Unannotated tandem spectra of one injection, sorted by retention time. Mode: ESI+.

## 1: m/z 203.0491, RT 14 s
70.065   25.4, 82.065   14.3, 84.080   56.6, 95.035   13.0, 95.061   11.8, 98.058   16.2, 98.974   15.3, 102.054   22.0, 110.070   17.2, 114.064   100.0, 123.078   33.7, 128.070   96.5, 132.076   12.1, 142.050   11.6, 142.086   26.4, 156.065   16.3, 158.079   28.9, 158.126   20.3

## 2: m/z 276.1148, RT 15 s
84.043   26.4, 84.080   100.0, 110.069   20.5, 114.065   69.9, 126.061   18.5, 130.086   29.3, 132.075   34.0, 164.080   15.0, 170.056   39.5, 170.081   16.9, 172.097   18.4, 176.081   17.3, 184.070   16.3, 186.087   39.6, 228.097   17.1, 240.097   14.8, 258.109   19.7, 276.118   70.8

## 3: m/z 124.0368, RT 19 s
78.033   61.2, 79.041   9.5, 80.048   58.2, 81.052   7.5, 84.958   7.8, 96.045   11.5, 106.029   11.5, 121.090   4.6, 124.038   100.0

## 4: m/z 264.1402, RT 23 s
84.080   17.7, 86.096   14.1, 87.030   10.0, 98.095   8.5, 110.064   8.9, 122.069   14.2, 126.055   9.3, 127.041   8.7, 128.106   16.2, 131.057   17.2, 144.049   6.4, 152.057   15.5, 182.117   29.2, 200.127   100.0, 201.132   14.7, 216.123   6.3, 228.120   15.3, 246.136   11.1

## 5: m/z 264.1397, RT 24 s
84.080   17.5, 87.031   11.2, 97.027   6.5, 98.096   8.2, 114.066   7.8, 122.068   7.8, 128.107   17.7, 131.055   24.3, 134.065   9.2, 144.064   11.3, 150.055   7.8, 152.057   17.3, 182.116   17.8, 200.127   100.0, 201.129   8.6, 216.125   7.1, 218.134   6.8, 228.123   17.4

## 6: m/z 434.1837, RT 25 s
72.080   6.4, 127.086   21.2, 151.086   6.4, 159.058   10.5, 169.096   52.2, 183.113   6.5, 201.067   34.5, 202.072   9.9, 235.055   7.0, 257.197   10.6, 272.143   11.7, 289.168   9.0, 304.115   7.5, 306.130   7.4, 323.157   21.6, 374.167   8.9, 392.174   12.1, 434.189   100.0

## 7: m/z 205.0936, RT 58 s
84.959   6.3, 91.053   7.9, 115.053   13.9, 116.060   5.9, 117.056   14.1, 118.064   100.0, 119.068   8.6, 130.063   14.1, 132.079   24.7, 142.064   17.6, 143.071   41.5, 144.079   35.8, 146.058   97.1, 147.062   8.5, 159.090   16.8, 160.075   6.2, 170.059   16.4, 188.070   16.5

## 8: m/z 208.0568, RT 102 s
84.960   1.9, 91.053   1.4, 92.050   1.6, 106.065   1.4, 116.049   14.6, 117.048   1.3, 132.045   1.0, 134.060   15.1, 134.096   1.0, 135.061   1.4, 138.054   1.3, 138.963   1.3, 144.043   25.1, 145.048   2.4, 148.039   2.1, 162.054   100.0, 163.057   9.1, 176.980   1.2

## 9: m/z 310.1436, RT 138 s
84.079   7.8, 100.019   32.7, 104.998   7.0, 110.073   5.7, 146.026   100.0, 169.081   5.6, 216.972   6.7, 253.106   7.0, 310.147   62.0

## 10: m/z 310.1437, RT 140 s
72.079   2.6, 84.082   3.8, 86.988   5.1, 100.021   33.5, 104.999   20.2, 124.080   2.7, 130.085   2.6, 146.026   100.0, 146.057   4.0, 147.028   7.9, 147.113   2.8, 148.022   5.2, 203.090   2.8, 204.890   2.4, 264.206   3.5, 270.924   2.8, 310.147   48.2

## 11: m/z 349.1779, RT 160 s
70.067   10.5, 84.084   4.8, 110.071   7.7, 110.095   5.0, 122.094   4.6, 136.075   4.2, 156.080   4.7, 166.098   4.1, 175.120   4.8, 180.078   7.4, 182.080   4.1, 221.113   5.7, 232.156   5.4, 250.153   5.2, 254.078   6.1, 255.130   4.2, 349.182   100.0

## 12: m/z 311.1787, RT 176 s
84.080   8.1, 96.045   7.2, 110.069   8.1, 147.114   5.8, 148.077   6.9, 156.051   5.2, 163.080   5.7, 164.078   5.3, 193.087   8.1, 209.084   5.9, 213.042   5.5, 263.161   11.2, 265.154   6.3, 288.930   6.0, 293.173   22.2, 294.178   8.2, 309.130   5.7, 311.181   100.0

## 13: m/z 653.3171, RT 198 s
70.065   8.9, 72.080   5.4, 84.079   5.3, 239.138   12.7, 285.144   6.8, 317.212   5.3, 336.204   6.2, 361.185   9.4, 378.213   7.5, 447.228   6.3, 455.095   5.3, 490.234   6.2, 507.253   6.1, 525.266   7.3, 622.031   7.7, 636.301   5.3, 651.275   5.9, 653.326   100.0

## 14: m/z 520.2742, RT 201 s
70.065   4.5, 86.095   4.2, 107.050   7.2, 112.111   5.4, 116.069   3.8, 156.077   3.3, 206.116   100.0, 207.120   7.6, 220.132   25.0, 221.134   3.4, 277.192   10.8, 278.144   3.0, 278.201   3.8, 303.178   3.1, 397.213   3.0, 425.242   34.4, 426.241   7.5, 520.277   37.3

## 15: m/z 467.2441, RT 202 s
84.080   12.0, 148.078   10.0, 191.118   17.7, 234.115   11.8, 239.116   10.1, 267.111   29.2, 274.189   10.1, 287.136   11.9, 298.131   10.4, 299.136   30.8, 309.121   12.1, 316.203   11.9, 327.132   100.0, 328.136   13.4, 362.204   36.9, 379.233   10.8, 425.233   18.0, 465.269   24.7

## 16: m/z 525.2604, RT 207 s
70.066   7.8, 84.079   8.4, 86.095   7.6, 102.054   6.5, 136.075   6.6, 159.091   6.3, 194.116   22.4, 196.132   11.7, 239.138   49.6, 333.191   6.3, 336.189   14.4, 361.186   9.4, 396.223   27.1, 397.225   10.2, 465.242   6.1, 466.221   16.4, 523.302   6.0, 525.267   100.0

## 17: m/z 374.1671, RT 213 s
108.049   6.1, 120.079   6.8, 131.001   5.8, 149.008   5.8, 170.058   100.0, 171.062   15.6, 207.074   10.9, 215.083   9.7, 225.079   15.2, 243.084   8.1, 247.930   5.6, 253.999   4.8, 255.135   4.8, 279.982   5.6, 307.072   5.2, 312.925   5.1, 313.204   5.1, 326.091   4.9

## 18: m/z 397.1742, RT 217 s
110.068   1.8, 137.082   2.4, 147.068   3.5, 148.075   10.6, 150.090   1.9, 162.093   2.5, 163.101   2.0, 164.107   2.3, 176.106   12.9, 188.108   2.5, 190.124   2.0, 192.099   1.9, 192.138   23.5, 193.140   2.4, 201.111   2.0, 216.138   14.9, 234.148   100.0, 235.151   17.3

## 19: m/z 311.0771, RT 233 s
92.049   24.8, 93.054   2.2, 108.043   39.0, 109.047   2.6, 125.057   2.7, 127.049   3.7, 141.052   4.0, 154.060   10.3, 155.068   6.1, 156.010   36.6, 156.076   100.0, 157.013   2.1, 157.079   6.3, 173.057   9.9, 218.022   8.6, 230.078   4.6, 245.102   11.1, 311.080   16.7

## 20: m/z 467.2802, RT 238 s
84.080   19.6, 110.070   20.3, 126.055   9.5, 129.103   11.6, 140.066   8.2, 192.100   13.0, 194.117   100.0, 195.119   17.4, 196.131   28.3, 237.121   15.1, 239.139   24.4, 332.192   7.0, 350.208   70.4, 351.207   19.8, 368.219   26.2, 421.282   7.3, 450.264   12.0, 467.285   65.0

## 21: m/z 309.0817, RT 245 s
107.086   5.4, 156.080   9.8, 205.076   7.9, 206.082   18.2, 207.088   8.8, 208.076   5.3, 234.077   6.3, 235.094   5.5, 263.082   100.0, 264.085   24.8, 265.085   5.5, 282.093   7.7

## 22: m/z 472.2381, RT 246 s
109.101   5.9, 120.081   5.9, 124.074   10.1, 168.067   6.0, 178.086   6.3, 180.101   100.0, 181.108   7.9, 207.033   5.9, 217.106   5.2, 278.156   5.3, 303.167   18.8, 345.145   6.9, 347.160   10.8, 369.195   7.9, 470.204   9.3

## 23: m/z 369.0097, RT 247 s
128.080   23.1, 161.024   17.5, 187.003   27.0, 205.017   25.4, 223.023   26.1, 237.018   18.9, 241.042   33.9, 297.040   18.9, 309.043   49.2, 315.048   21.0, 325.069   29.1, 327.051   76.2, 333.045   22.2, 335.093   24.9, 351.056   100.0, 351.176   20.5, 352.063   46.4, 362.104   17.8

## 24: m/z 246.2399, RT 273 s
88.074   7.8, 102.092   4.4, 124.087   10.8, 131.005   6.1, 148.089   5.0, 202.216   6.1, 211.955   4.6, 228.231   16.0, 229.241   4.1, 246.241   100.0

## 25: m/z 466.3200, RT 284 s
95.060   8.2, 110.070   52.7, 156.075   43.8, 175.148   6.6, 211.143   5.8, 329.066   7.5, 338.107   6.2, 420.322   35.7, 421.308   8.9, 422.327   5.4, 466.327   100.0

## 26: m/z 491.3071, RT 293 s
84.080   17.8, 128.070   17.3, 128.107   18.5, 130.085   41.8, 183.185   30.5, 201.128   13.1, 255.170   76.7, 327.197   24.7, 342.203   11.7, 360.215   12.6, 404.232   26.5, 405.235   29.4, 410.263   12.2, 428.282   21.5, 455.293   12.2, 473.302   100.0, 474.303   27.0, 491.308   13.5

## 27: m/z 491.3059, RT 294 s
84.081   23.9, 128.070   25.5, 128.104   15.5, 130.085   63.5, 183.185   37.3, 255.169   80.8, 256.175   18.0, 304.153   25.8, 327.194   31.9, 342.204   17.0, 389.210   16.2, 404.228   20.5, 405.235   30.5, 445.304   16.3, 455.288   15.6, 465.252   15.5, 473.302   100.0, 474.305   32.4

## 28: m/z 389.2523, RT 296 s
105.068   5.5, 107.084   5.2, 133.100   10.8, 135.116   7.1, 145.100   7.9, 147.117   9.4, 159.117   32.3, 161.131   8.0, 173.132   9.8, 195.136   7.1, 199.147   7.0, 213.164   5.9, 319.243   5.2, 337.253   11.7, 355.262   43.5, 356.266   5.2, 373.274   9.1, 389.251   100.0

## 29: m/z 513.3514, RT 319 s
107.086   3.5, 135.117   3.3, 145.102   3.4, 187.144   3.4, 215.182   3.1, 279.043   5.5, 353.201   3.3, 481.082   11.1, 500.742   3.4, 513.355   100.0

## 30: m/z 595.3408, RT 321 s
120.079   1.5, 124.074   2.7, 126.092   1.1, 166.087   1.1, 179.094   1.1, 180.101   100.0, 181.104   10.5, 303.169   51.3, 304.172   11.3, 305.186   3.0, 343.164   2.7, 344.164   1.4, 345.177   2.0, 468.249   4.6, 470.265   7.1, 471.272   2.1, 513.283   1.4, 593.321   1.4

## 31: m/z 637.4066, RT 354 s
242.056   3.1, 629.812   3.6, 637.414   100.0

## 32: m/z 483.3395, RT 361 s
299.261   5.2, 378.897   1.8, 435.244   4.4, 437.261   15.6, 438.267   5.3, 481.301   1.9, 483.344   100.0

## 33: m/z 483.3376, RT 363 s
299.259   13.3, 300.258   5.0, 423.178   5.2, 435.244   5.5, 437.271   23.4, 438.272   7.0, 481.327   7.0, 483.344   100.0

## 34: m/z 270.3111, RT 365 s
102.128   3.5, 184.202   1.9, 186.221   33.1, 187.225   4.4, 270.315   100.0

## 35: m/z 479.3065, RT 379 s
261.108   5.1, 423.175   4.7, 479.313   100.0

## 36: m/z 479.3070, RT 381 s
351.131   100.0

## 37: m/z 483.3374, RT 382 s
149.095   2.3, 153.010   2.6, 481.329   27.2, 483.344   100.0

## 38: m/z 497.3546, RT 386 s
95.085   8.3, 135.117   5.1, 173.129   6.3, 184.071   15.5, 193.159   6.4, 245.189   4.9, 495.314   11.5, 497.359   100.0

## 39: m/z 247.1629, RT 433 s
100.970   5.6, 108.063   6.0, 124.086   100.0, 125.089   14.9, 148.086   34.7, 159.011   5.4, 165.111   13.0

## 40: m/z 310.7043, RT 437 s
95.085   10.9, 97.990   10.4, 105.069   10.0, 107.085   12.6, 109.101   11.9, 119.084   11.4, 123.116   9.5, 135.115   26.8, 145.101   10.0, 159.117   15.8, 161.132   12.8, 175.146   14.9, 205.140   8.6, 222.152   16.3, 229.192   9.7, 231.157   85.9, 240.162   100.0, 249.167   28.7

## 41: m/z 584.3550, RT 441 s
481.365   6.0, 543.331   22.3, 544.334   7.2, 558.006   4.8, 561.345   100.0, 562.348   36.3, 563.348   8.3, 579.355   44.5, 580.360   28.0

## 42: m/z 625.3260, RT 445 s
289.942   1.1, 331.955   1.9, 351.959   1.4, 393.969   2.3, 413.977   1.9, 415.974   1.6, 455.985   3.2, 475.992   3.3, 477.990   4.0, 540.005   11.6, 541.010   2.5, 558.018   4.7, 597.342   2.1, 622.028   100.0, 623.033   25.0, 623.317   1.7, 625.335   6.4

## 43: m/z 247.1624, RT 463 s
83.059   6.1, 100.973   6.2, 107.060   14.3, 116.970   4.8, 124.086   100.0, 125.087   8.6, 148.085   32.6, 165.111   13.0, 203.138   5.6, 221.155   4.9

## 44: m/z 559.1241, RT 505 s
80.948   1.6, 223.060   1.8, 357.058   1.5, 556.541   1.5, 559.130   100.0

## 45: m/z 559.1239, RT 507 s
216.923   2.7, 559.129   100.0

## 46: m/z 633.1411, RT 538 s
184.891   70.3, 329.240   100.0, 355.065   65.2

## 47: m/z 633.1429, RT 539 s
184.888   0.9, 223.064   1.3, 224.065   0.9, 225.057   0.9, 262.860   0.8, 281.049   0.8, 283.051   0.8, 287.005   2.2, 299.060   1.1, 300.059   0.8, 301.056   1.9, 342.021   1.0, 343.022   0.8, 355.071   1.1, 356.072   1.5, 357.064   4.0, 359.065   0.9, 633.148   100.0

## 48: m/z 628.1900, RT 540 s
223.063   52.4, 224.063   11.6, 225.041   24.5, 266.999   11.6, 281.051   15.8, 285.008   23.1, 286.014   14.5, 297.084   9.7, 299.061   47.1, 300.064   21.7, 341.010   10.3, 355.070   100.0, 356.071   31.8, 357.069   15.5, 359.037   27.6, 371.100   17.8, 372.102   14.1, 625.351   10.1

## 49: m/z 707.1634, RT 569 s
162.907   1.3, 267.999   1.4, 282.044   1.6, 342.771   2.1, 355.069   1.6, 356.066   2.1, 707.169   100.0

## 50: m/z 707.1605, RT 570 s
206.886   0.8, 223.060   0.9, 225.041   1.3, 282.052   1.2, 286.007   0.9, 299.061   1.5, 300.057   0.9, 301.057   0.9, 343.229   0.8, 355.066   2.1, 356.074   0.8, 357.069   2.0, 358.073   0.9, 361.026   1.6, 371.104   1.0, 431.092   1.3, 707.169   100.0

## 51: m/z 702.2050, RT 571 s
184.889   23.5, 223.064   51.8, 225.044   16.7, 281.052   20.9, 285.010   52.8, 297.080   19.4, 299.064   45.1, 300.061   22.4, 341.017   15.6, 355.068   100.0, 356.066   38.5, 357.064   25.2, 359.024   42.9, 360.029   22.2, 361.022   22.5, 371.102   21.7, 372.099   17.7, 429.089   33.9

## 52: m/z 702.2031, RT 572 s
80.948   19.0, 123.080   14.8, 184.886   14.4, 223.061   35.4, 267.002   13.2, 283.048   15.9, 285.008   17.9, 299.062   42.9, 341.015   24.5, 342.770   21.5, 355.068   100.0, 356.072   28.2, 357.071   18.3, 359.025   33.1, 371.103   39.3, 372.108   16.7, 429.086   28.2, 497.558   15.9

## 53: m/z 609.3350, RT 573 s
80.949   8.5, 162.905   6.0, 184.888   12.6, 607.314   5.4, 609.336   100.0

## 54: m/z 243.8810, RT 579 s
76.932   6.4, 107.058   6.6, 115.962   10.1, 124.086   100.0, 133.971   7.4, 148.086   19.0, 165.112   6.5, 185.080   10.2, 192.871   12.3, 202.864   5.4, 210.884   5.1

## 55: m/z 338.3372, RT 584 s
69.070   42.8, 83.084   95.0, 93.069   49.6, 95.085   74.0, 97.063   52.9, 97.100   100.0, 100.075   59.0, 107.085   49.9, 109.100   66.5, 114.090   73.5, 121.101   60.1, 125.095   43.6, 135.116   64.9, 149.131   76.5, 163.146   49.1, 303.305   56.5, 321.312   49.4, 338.341   78.8

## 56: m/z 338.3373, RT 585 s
69.070   36.8, 81.070   47.5, 83.085   85.1, 95.084   53.6, 97.064   50.0, 97.101   100.0, 100.074   53.2, 102.090   47.7, 107.084   51.4, 111.079   50.2, 114.090   40.1, 121.101   78.7, 125.093   40.9, 128.106   45.1, 135.116   67.4, 149.131   40.9, 303.304   46.8, 338.339   71.8

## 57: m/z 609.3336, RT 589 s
162.905   5.6, 184.887   6.5, 223.068   6.1, 242.849   4.9, 284.813   5.7, 355.071   5.3, 609.337   100.0

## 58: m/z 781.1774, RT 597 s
223.061   2.4, 225.041   2.0, 281.049   1.3, 299.059   3.2, 300.063   1.7, 343.016   1.4, 355.068   7.9, 356.069   4.8, 357.068   4.7, 358.066   1.7, 359.027   2.3, 360.029   1.5, 361.026   2.0, 371.107   1.6, 373.102   1.5, 430.090   2.1, 431.086   1.8, 781.187   100.0

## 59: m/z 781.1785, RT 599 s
223.062   2.6, 225.057   2.0, 266.996   1.7, 281.050   2.9, 285.011   1.9, 299.064   3.7, 300.062   2.4, 355.068   5.5, 356.069   6.7, 357.066   5.5, 358.067   1.5, 360.033   1.6, 361.023   1.7, 371.099   2.7, 373.102   2.3, 430.093   2.3, 431.088   2.5, 781.187   100.0

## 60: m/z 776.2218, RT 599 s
167.054   8.4, 223.063   25.1, 266.999   7.8, 281.048   15.8, 284.814   12.4, 285.007   10.8, 299.061   38.7, 300.061   11.9, 341.017   8.8, 355.069   100.0, 356.070   33.5, 357.066   18.5, 359.026   35.0, 360.027   9.4, 361.030   11.5, 371.100   36.7, 373.097   8.3, 429.086   27.9

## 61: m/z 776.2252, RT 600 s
223.064   39.0, 225.038   30.1, 281.051   22.3, 285.008   37.7, 297.082   24.9, 299.060   70.8, 300.061   19.6, 341.021   14.5, 342.014   14.8, 355.068   100.0, 356.070   74.2, 357.067   30.5, 359.028   63.7, 361.023   33.7, 371.104   70.9, 429.089   54.0, 431.080   22.6, 445.120   23.2

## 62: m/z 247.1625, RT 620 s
74.940   3.4, 80.946   4.3, 115.963   3.7, 117.958   6.5, 118.969   4.0, 124.086   100.0, 148.086   21.2, 165.111   11.3, 194.875   4.0

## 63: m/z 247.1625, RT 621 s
107.059   10.7, 124.086   100.0, 125.090   5.5, 148.086   18.4, 153.977   4.6, 165.111   14.3

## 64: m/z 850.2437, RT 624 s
223.063   22.2, 266.998   7.6, 281.051   15.8, 285.009   13.8, 297.083   9.7, 299.060   35.4, 300.065   11.2, 341.017   16.8, 355.070   100.0, 356.070   39.5, 357.067   24.2, 359.028   32.0, 360.030   9.6, 371.101   52.3, 372.100   15.0, 429.088   28.8, 430.087   14.8, 445.119   13.3

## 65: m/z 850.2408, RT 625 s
223.063   22.1, 281.051   13.3, 285.009   15.1, 297.080   7.1, 299.061   29.8, 300.059   7.4, 341.017   11.0, 355.069   100.0, 356.070   41.5, 357.065   20.7, 359.028   33.2, 360.029   10.4, 371.100   42.2, 372.100   15.1, 373.099   10.7, 429.087   28.3, 430.086   8.1, 445.117   15.0

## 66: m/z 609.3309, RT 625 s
107.965   3.8, 190.899   3.2, 197.075   2.7, 309.130   2.5, 356.068   2.9, 607.321   10.7, 609.339   100.0

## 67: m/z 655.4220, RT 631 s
115.962   6.9, 190.900   13.1, 295.147   6.3, 445.276   19.3, 460.295   100.0, 461.302   37.7, 462.302   6.2

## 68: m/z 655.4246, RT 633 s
132.985   2.0, 137.056   1.8, 147.001   2.5, 179.106   1.7, 255.137   2.6, 417.245   2.6, 418.243   1.6, 443.291   1.7, 445.270   24.2, 446.270   6.3, 447.282   2.1, 460.296   98.6, 461.299   41.2, 462.299   5.5, 478.304   1.8, 655.434   100.0

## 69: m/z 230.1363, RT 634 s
81.067   5.2, 95.084   10.3, 107.063   9.3, 118.966   16.9, 119.975   7.2, 121.970   5.4, 128.963   6.4, 129.969   8.9, 148.085   100.0, 149.090   15.7, 150.070   6.9, 189.112   5.8, 230.139   92.0

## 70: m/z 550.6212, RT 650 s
207.105   5.6, 225.073   3.3, 265.178   3.3, 323.183   3.8, 368.989   3.3, 487.417   3.2, 547.330   5.1, 548.363   3.7, 550.629   100.0

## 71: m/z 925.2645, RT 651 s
223.063   16.6, 281.049   13.4, 285.009   14.1, 297.084   11.3, 299.061   22.2, 341.015   12.2, 355.069   100.0, 356.069   22.9, 357.069   20.6, 359.029   22.6, 360.027   11.5, 371.100   40.7, 372.101   12.6, 373.097   9.4, 429.087   27.1, 430.089   13.8, 431.087   9.4, 445.118   14.8

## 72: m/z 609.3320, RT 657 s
64.978   1.4, 107.965   1.7, 117.958   1.7, 179.067   1.4, 181.080   1.6, 397.183   1.3, 491.230   1.3, 515.366   1.6, 607.322   6.2, 609.339   100.0

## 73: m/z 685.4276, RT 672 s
685.435   100.0

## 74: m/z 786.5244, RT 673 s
122.096   16.4, 124.086   100.0, 125.089   9.8, 170.969   2.9, 226.951   2.9, 439.195   4.7, 495.265   25.7, 496.279   7.5, 551.330   48.8, 552.329   15.1, 553.336   5.4, 607.391   36.3, 608.391   18.6, 609.395   8.4, 663.456   30.2, 664.454   20.5, 665.445   3.9, 742.997   2.6

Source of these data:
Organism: Mus musculus
Acquired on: maXis
Time: day 1 of C21
Material: feces
Treatment: activating DREADD virus with C21
Genotype: TH-Cre
Accession: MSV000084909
